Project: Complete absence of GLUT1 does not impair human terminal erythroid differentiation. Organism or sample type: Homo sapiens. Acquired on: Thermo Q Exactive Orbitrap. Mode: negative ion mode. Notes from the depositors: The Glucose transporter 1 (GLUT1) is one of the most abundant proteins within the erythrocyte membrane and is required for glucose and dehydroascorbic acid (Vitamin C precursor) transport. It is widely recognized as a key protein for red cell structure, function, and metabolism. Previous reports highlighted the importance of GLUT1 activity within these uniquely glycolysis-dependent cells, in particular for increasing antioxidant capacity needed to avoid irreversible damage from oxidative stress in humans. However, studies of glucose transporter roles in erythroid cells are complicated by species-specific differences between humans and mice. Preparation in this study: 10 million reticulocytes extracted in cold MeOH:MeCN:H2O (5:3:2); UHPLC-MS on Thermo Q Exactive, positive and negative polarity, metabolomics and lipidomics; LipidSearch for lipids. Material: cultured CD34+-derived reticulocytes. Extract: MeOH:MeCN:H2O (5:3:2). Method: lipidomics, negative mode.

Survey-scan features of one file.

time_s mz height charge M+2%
194 868.4868 1.5e5 - -
194 914.5140 1.1e5 1 -
194 536.3808 8.5e4 - -
194 371.0656 8.0e4 - -
194 870.4853 7.9e4 - -
194 1027.1627 6.1e4 - -
194 684.4606 3.7e4 - -
194 239.1287 3.6e4 - -
194 301.1445 3.4e4 - -
194 197.1539 2.9e4 - -
194 152.0706 2.7e4 - -
195 697.4821 7.3e4 - -
195 850.5633 1.5e5 1 -
195 800.5508 1.2e5 1 -
195 579.5360 9.8e4 - -
195 921.5682 6.7e4 - -
195 792.5177 5.4e4 - -
195 954.4856 4.9e4 - -
196 896.5639 9.6e4 - -
196 952.4839 6.9e4 - -
196 1274.7558 6.1e4 - -
197 221.0814 4.5e4 - -
198 793.5638 1.5e5 - -
198 314.0776 1.5e5 - -
198 315.0753 1.1e5 - -
198 315.1449 4.9e4 - -
199 940.5370 1.6e5 - -
199 365.1639 1.1e5 - -
199 605.4458 9.7e4 - -
199 1205.7515 9.1e4 - -
199 208.9498 8.9e4 - -
199 312.0054 8.0e4 - -
199 245.1027 8.0e4 - -
199 339.2903 7.4e4 - -
199 173.0445 7.3e4 - -
199 966.1973 7.0e4 1 -
199 259.1185 6.9e4 - -
199 165.0182 6.8e4 - -
199 625.3992 6.2e4 - -
199 1026.1642 5.9e4 - -
199 287.1136 5.5e4 - -
199 387.2022 5.0e4 - -
199 315.1811 4.3e4 - -
199 257.1029 3.6e4 - -
201 303.2328 1.3e5 - -
201 849.5864 1.2e5 - -
201 409.4046 1.2e5 - -
201 467.4101 1.1e5 - -
201 449.2944 1.0e5 - -
201 267.0656 6.3e4 - -
201 425.1850 5.0e4 - -
201 357.1920 5.0e4 - -
201 229.1077 4.8e4 - -
201 199.0971 4.7e4 - -
201 227.1285 4.5e4 - -
202 853.5773 1.5e5 - -
202 166.0393 1.3e5 - -
202 230.1395 1.3e5 - -
202 875.6006 1.2e5 - -
202 167.0366 8.1e4 - -
202 536.4067 7.2e4 - -
202 229.1441 7.0e4 - -
202 228.1601 5.2e4 - -
203 423.4203 1.1e5 - -
203 965.1958 9.5e4 - -
203 1025.1635 7.0e4 - -
203 673.4812 6.0e4 - -
203 257.1393 5.9e4 - -
203 243.1599 4.7e4 - -
203 243.1234 4.6e4 - -
203 875.1459 3.9e4 - -
204 591.5721 1.6e5 - -
204 187.1333 6.5e4 - -
204 184.0972 6.0e4 - -
204 169.0973 4.9e4 - -
204 167.0817 4.3e4 - -
204 817.6419 4.2e4 - -
206 240.0583 1.5e5 - -
206 170.1177 9.7e4 - -
206 833.5070 9.1e4 - -
206 743.1397 7.5e4 1 -
206 461.3488 5.7e4 - -
206 1027.1623 5.0e4 - -
206 176.9595 3.6e4 - -
206 313.1659 3.5e4 - -
207 920.6390 1.6e5 - -
207 365.2183 1.5e5 - -
207 730.5748 1.5e5 - -
207 519.3904 1.4e5 1 -
207 943.4993 8.5e4 - -
207 905.6454 6.3e4 - -
207 299.2593 4.2e4 - -
207 317.1605 4.0e4 - -
207 171.0655 3.9e4 - -
207 345.1559 3.6e4 - -
208 936.6309 1.6e5 1 -
208 816.6132 1.1e5 - -
208 866.6292 1.1e5 - -
208 663.6297 9.4e4 - -
208 273.1347 5.7e4 - -
208 733.5506 3.1e4 - -
209 899.6144 1.3e5 - -
209 850.4696 1.2e5 - -
209 511.3590 7.9e4 - -
209 298.0464 5.6e4 - -
209 931.5979 4.3e4 - -
209 954.5889 4.2e4 - -
210 861.5393 1.0e5 - -
210 815.5535 9.2e4 - -
210 809.5135 6.0e4 - -
210 674.5696 4.4e4 - -
210 795.6347 1.6e5 1 -
210 951.6793 1.6e5 1 -
210 922.6537 8.9e4 - -
210 817.5365 6.0e4 - -
210 144.0655 4.8e4 - -
210 614.3586 4.7e4 - -
210 181.0975 3.3e4 - -
210 359.1714 2.6e4 - -
211 859.6148 1.2e5 1 -
211 909.6335 8.7e4 - -
211 932.6752 8.2e4 1 -
211 465.4678 7.7e4 - -
211 954.6517 4.8e4 - -
211 885.5524 4.0e4 1 -
211 927.6361 3.7e4 - -
211 790.5684 2.9e4 - -
211 283.1665 2.3e4 - -
211 899.6646 1.2e5 - -
211 158.0813 2.4e4 - -
212 924.6704 5.5e4 1 -
212 158.9382 2.5e4 - -
213 863.5545 1.6e5 1 -
213 860.5798 1.3e5 1 -
213 835.6165 5.6e4 - -
213 676.5891 1.1e5 1 -
213 797.5900 7.0e4 - -
213 705.6773 5.4e4 1 -
213 653.5491 4.4e4 - -
213 652.5448 3.9e4 - -
213 142.0192 2.5e4 - -
213 141.0659 2.3e4 - -
213 679.5658 1.3e5 1 -
213 858.6574 3.8e4 - -
213 271.9409 3.5e4 - -
213 832.5121 3.1e4 - -
214 911.6498 1.1e5 1 -
214 805.5914 7.2e4 - -
214 797.6515 6.7e4 1 -
214 857.6787 5.9e4 - -
214 953.6962 5.2e4 1 -
214 299.0441 2.3e4 - -
214 678.5609 1.3e5 - -
214 675.6669 8.8e4 1 -
214 937.6659 5.2e4 - -
214 845.6112 4.4e4 - -
214 910.6452 4.0e4 - -
214 236.9919 3.5e4 - -
214 895.5080 2.8e4 - -
214 736.4930 2.7e4 - -
214 211.9190 2.3e4 - -
215 897.7073 1.2e5 1 -
215 723.5954 5.0e4 - -
215 900.6758 4.1e4 - -
215 220.9957 2.4e4 - -
215 423.4213 9.7e4 - -
215 493.4996 5.8e4 1 -
215 627.5215 3.7e4 - -
215 188.1286 2.2e4 - -
216 171.8845 2.3e4 - -
216 353.3428 2.0e4 - -
216 869.5670 2.9e4 - -
216 343.1917 1.9e4 - -
216 179.9547 1.9e4 - -
217 793.5323 5.8e4 - -
217 507.5150 5.6e4 1 -
217 678.6047 4.6e4 - -
217 249.8921 2.2e4 - -
217 747.7243 4.9e4 1 -
217 864.5782 4.0e4 - -
217 238.9481 3.4e4 - -
217 674.1842 3.4e4 - -
217 225.1857 2.2e4 - -
217 155.0817 2.0e4 - -
217 152.0707 1.8e4 - -
217 816.5333 1.0e5 - -
217 820.5557 7.6e4 - -
217 644.5984 6.3e4 1 -
217 939.6813 3.5e4 - -
217 371.0662 2.5e4 - -
217 223.1449 2.2e4 - -
217 317.9768 1.9e4 - -
218 936.7076 8.3e4 1 -
218 733.6115 4.4e4 - -
218 437.4367 3.0e4 - -
218 805.5822 2.9e4 - -
218 730.6370 6.1e4 - -
218 878.6779 5.8e4 - -
218 877.6732 5.8e4 - -
218 285.2710 2.4e4 - -
